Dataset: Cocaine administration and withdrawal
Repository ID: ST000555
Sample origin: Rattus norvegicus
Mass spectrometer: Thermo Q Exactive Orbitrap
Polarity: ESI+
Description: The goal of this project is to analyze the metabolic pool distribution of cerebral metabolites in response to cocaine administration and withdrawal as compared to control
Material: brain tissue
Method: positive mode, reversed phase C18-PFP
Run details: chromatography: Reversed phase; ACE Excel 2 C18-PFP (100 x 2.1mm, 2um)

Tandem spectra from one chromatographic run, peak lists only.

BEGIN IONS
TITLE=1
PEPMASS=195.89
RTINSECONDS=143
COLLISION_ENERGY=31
163.95 100
179.08 17
178.21 9
154.19 7
177.15 6
153.15 4
END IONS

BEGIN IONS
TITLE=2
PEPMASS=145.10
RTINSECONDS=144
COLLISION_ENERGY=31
85.14 100
127.07 47
86.12 6
103.13 5
END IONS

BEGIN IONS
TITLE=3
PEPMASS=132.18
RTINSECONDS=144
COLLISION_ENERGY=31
86.12 100
END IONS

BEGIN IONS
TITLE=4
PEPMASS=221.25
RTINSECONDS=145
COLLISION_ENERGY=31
85.09 100
137.15 84
178.17 30
202.12 28
203.19 21
204.22 19
138.19 8
126.10 7
165.22 6
193.00 5
212.39 4
121.17 4
164.19 4
END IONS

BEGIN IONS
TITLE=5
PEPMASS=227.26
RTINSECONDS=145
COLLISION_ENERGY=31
209.18 100
100.17 5
END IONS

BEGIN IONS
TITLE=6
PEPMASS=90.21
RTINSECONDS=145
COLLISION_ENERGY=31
72.05 100
62.16 15
61.53 8
73.09 7
END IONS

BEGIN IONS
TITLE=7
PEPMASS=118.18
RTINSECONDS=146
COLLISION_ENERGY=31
72.10 100
END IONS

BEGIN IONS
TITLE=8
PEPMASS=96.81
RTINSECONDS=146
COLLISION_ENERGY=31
69.11 100
79.17 40
55.16 20
97.14 10
67.09 6
END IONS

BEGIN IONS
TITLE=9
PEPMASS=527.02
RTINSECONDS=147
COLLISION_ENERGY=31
514.98 100
475.28 9
483.89 8
490.20 5
423.45 5
END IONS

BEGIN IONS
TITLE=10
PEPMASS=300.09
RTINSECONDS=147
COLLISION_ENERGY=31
283.13 100
END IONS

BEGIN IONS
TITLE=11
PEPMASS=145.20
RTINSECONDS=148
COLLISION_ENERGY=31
85.13 100
127.05 44
86.19 7
103.19 4
END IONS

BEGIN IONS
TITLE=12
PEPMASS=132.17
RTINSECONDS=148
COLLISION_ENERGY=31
86.26 100
END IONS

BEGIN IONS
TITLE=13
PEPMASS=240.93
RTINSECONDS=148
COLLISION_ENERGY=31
143.09 100
223.10 43
222.09 41
212.20 20
181.10 19
198.12 17
196.15 14
231.80 13
213.15 12
224.15 11
164.16 10
199.38 7
233.07 7
195.16 6
209.02 6
164.95 6
163.25 5
182.25 5
194.14 5
184.01 4
END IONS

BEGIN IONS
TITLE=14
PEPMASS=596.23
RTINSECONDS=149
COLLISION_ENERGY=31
460.60 100
501.97 91
487.94 51
525.99 29
452.38 22
493.01 13
503.01 9
479.18 7
488.98 6
542.45 4
403.73 4
583.15 4
END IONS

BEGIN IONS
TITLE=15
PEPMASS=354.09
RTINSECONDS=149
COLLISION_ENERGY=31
308.09 100
337.05 44
178.08 11
336.09 9
309.20 8
297.21 6
278.95 5
291.13 5
318.06 5
251.11 5
319.11 4
338.04 4
END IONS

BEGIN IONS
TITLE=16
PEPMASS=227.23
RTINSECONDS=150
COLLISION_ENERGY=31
209.19 100
100.12 6
210.17 5
END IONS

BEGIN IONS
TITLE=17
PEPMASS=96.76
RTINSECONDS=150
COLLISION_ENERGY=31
79.21 100
69.17 90
68.13 25
67.13 24
55.10 23
77.90 9
80.38 6
END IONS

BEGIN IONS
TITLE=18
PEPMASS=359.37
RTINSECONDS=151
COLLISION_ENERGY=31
301.28 100
302.29 23
303.26 20
244.23 13
161.15 11
145.11 9
201.19 9
341.28 7
288.26 6
141.14 5
159.13 5
245.21 4
END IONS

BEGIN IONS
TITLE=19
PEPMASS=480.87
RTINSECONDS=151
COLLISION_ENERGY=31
438.25 100
432.22 72
455.82 71
469.17 52
379.21 24
266.18 22
248.13 16
422.74 15
418.82 13
440.28 9
451.28 9
351.25 8
463.02 7
419.49 7
451.95 7
416.04 6
380.15 6
461.74 6
341.26 5
412.98 5
423.59 4
226.24 4
446.37 4
END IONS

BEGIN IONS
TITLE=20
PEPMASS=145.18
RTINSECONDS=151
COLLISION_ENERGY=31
85.12 100
127.04 43
86.15 6
103.21 5
END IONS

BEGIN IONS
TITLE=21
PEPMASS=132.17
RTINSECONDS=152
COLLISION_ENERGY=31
86.16 100
END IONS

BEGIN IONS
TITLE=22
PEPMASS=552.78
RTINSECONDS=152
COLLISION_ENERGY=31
276.10 100
543.83 51
259.07 36
483.84 32
544.61 13
242.14 12
165.11 12
277.22 12
260.13 8
511.47 7
539.45 7
214.10 5
498.58 5
535.07 5
END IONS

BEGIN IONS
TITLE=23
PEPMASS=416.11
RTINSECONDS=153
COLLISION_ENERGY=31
399.01 100
343.09 5
END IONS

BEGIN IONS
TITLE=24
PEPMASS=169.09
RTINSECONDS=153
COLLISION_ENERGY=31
151.14 100
END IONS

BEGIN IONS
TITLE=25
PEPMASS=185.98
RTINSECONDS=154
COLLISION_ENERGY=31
110.10 100
167.08 34
111.08 9
168.13 7
END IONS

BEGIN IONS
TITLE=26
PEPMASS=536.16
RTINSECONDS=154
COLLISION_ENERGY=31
524.25 100
490.31 9
484.49 8
493.17 6
437.44 6
520.83 4
END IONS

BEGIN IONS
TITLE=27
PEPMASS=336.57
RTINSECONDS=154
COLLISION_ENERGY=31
295.16 100
291.16 69
319.15 64
290.03 52
309.22 49
303.18 43
318.24 42
317.21 35
292.27 29
293.27 25
277.50 23
278.15 22
320.22 22
250.33 20
307.39 20
279.22 19
308.18 18
336.21 18
251.35 16
304.25 16
294.18 14
263.23 13
194.25 13
322.34 13
235.30 12
257.33 12
280.22 11
252.19 10
END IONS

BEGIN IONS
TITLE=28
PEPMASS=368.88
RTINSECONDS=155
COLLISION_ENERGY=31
185.13 100
339.25 86
338.15 62
350.08 44
361.03 41
341.31 37
351.27 36
298.14 30
327.20 28
295.28 27
322.20 26
340.14 25
324.17 24
311.26 24
352.24 22
309.36 22
359.74 21
299.25 17
179.08 17
296.35 15
325.24 15
297.28 14
270.20 13
310.18 13
308.16 13
312.02 13
326.11 13
353.34 12
END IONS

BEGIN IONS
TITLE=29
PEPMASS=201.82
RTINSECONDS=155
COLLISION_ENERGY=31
143.20 100
184.06 58
159.13 52
185.01 40
183.08 34
156.09 19
173.28 14
128.96 13
142.21 12
144.26 11
160.26 10
174.18 8
127.02 6
145.16 6
130.15 5
141.10 5
170.04 5
155.18 4
202.17 4
114.23 4
111.07 4
END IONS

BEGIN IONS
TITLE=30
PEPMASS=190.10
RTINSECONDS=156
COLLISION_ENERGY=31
171.97 100
190.06 23
173.00 8
144.09 8
END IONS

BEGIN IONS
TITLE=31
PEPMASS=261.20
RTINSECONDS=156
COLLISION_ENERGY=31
132.10 100
244.13 27
86.22 23
243.23 8
198.14 5
END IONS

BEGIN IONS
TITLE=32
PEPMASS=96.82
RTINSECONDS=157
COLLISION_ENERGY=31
69.06 100
79.18 93
55.28 30
57.13 13
82.26 11
END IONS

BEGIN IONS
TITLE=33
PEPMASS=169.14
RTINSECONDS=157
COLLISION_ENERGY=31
151.25 100
150.19 17
END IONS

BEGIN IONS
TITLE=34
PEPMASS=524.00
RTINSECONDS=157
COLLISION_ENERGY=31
469.18 100
511.96 84
493.28 65
492.63 60
498.80 38
490.24 36
418.94 32
480.73 29
475.12 26
460.15 26
438.15 17
508.19 15
377.19 13
471.39 11
483.15 10
491.19 10
465.94 9
462.31 9
440.36 8
483.86 8
507.07 7
517.75 7
463.19 7
506.05 7
407.06 6
341.26 5
470.10 5
349.30 5
END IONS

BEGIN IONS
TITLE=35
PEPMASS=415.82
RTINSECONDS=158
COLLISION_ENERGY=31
399.18 100
398.29 75
357.17 63
356.37 33
397.18 32
340.24 27
370.22 25
343.11 20
371.33 17
225.11 17
407.26 17
265.11 17
387.15 14
358.27 14
393.07 14
327.01 13
386.20 13
406.18 12
381.26 11
388.60 10
353.30 10
348.23 10
328.27 10
373.31 9
385.01 9
342.12 9
380.11 9
332.48 9
END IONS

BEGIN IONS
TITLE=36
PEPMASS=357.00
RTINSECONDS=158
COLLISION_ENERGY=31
340.11 100
END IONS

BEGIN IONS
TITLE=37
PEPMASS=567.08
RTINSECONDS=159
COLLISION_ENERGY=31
511.56 100
558.30 13
516.29 11
515.61 9
205.14 7
177.13 7
333.19 5
END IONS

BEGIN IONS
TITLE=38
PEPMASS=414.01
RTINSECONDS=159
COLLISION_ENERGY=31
355.00 100
396.08 46
397.11 36
395.12 19
328.15 18
339.78 10
398.35 8
367.20 8
368.39 7
404.45 7
369.05 6
337.12 6
341.99 6
243.28 5
343.29 5
385.21 5
338.07 4
400.17 4
249.14 4
156.16 4
221.18 4
386.97 4
END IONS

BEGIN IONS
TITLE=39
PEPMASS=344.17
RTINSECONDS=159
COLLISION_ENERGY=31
327.19 100
END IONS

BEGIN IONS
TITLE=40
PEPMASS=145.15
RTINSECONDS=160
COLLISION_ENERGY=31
85.11 100
127.06 43
86.09 7
103.17 5
END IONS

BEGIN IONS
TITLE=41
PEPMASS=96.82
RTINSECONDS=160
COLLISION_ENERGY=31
69.09 100
79.15 26
55.05 20
67.19 20
97.13 14
END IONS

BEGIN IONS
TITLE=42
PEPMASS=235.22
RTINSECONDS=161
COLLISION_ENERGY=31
86.11 100
87.19 5
END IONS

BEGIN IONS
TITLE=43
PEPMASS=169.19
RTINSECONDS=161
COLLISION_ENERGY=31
151.12 100
150.18 34
152.12 5
END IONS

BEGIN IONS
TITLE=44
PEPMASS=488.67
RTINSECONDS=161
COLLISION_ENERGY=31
276.14 100
479.83 40
259.09 40
277.16 18
165.12 15
242.10 12
477.57 8
475.92 8
475.18 7
470.23 5
260.04 5
449.37 5
384.31 4
156.23 4
166.26 4
441.44 4
END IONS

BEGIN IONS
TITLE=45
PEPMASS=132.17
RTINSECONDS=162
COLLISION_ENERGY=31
86.15 100
END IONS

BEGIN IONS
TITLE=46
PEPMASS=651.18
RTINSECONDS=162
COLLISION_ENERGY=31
559.37 100
276.11 31
639.44 24
553.31 13
259.11 10
605.43 7
277.11 5
596.19 5
633.36 4
242.19 4
END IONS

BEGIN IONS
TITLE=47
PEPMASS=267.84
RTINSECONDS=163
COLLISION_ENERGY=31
190.10 100
249.04 87
211.19 78
250.14 66
251.09 60
182.24 54
240.07 34
239.14 32
238.06 27
126.27 21
224.15 21
222.06 20
212.23 17
221.08 17
225.04 16
258.05 16
235.05 15
124.15 15
192.20 14
223.11 14
209.16 14
208.16 14
268.15 14
191.15 13
237.09 12
86.18 12
253.18 11
210.32 10
END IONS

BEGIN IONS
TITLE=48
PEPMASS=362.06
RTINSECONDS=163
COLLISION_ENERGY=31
344.15 100
END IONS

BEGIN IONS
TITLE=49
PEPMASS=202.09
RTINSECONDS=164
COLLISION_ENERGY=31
156.06 100
155.13 29
185.00 10
157.15 5
154.08 4
END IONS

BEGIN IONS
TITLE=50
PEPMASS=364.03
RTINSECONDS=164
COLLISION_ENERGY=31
346.10 100
345.15 52
END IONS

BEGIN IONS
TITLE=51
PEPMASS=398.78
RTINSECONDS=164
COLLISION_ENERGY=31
381.23 100
341.35 63
200.21 46
180.30 42
380.12 39
379.19 38
371.12 37
255.01 35
352.30 33
342.81 30
383.37 29
369.61 28
316.37 28
244.00 26
246.20 24
263.30 24
299.72 23
179.27 23
339.45 22
182.05 22
309.25 22
384.46 20
308.08 20
385.40 20
382.37 19
353.77 19
206.19 19
366.33 19
END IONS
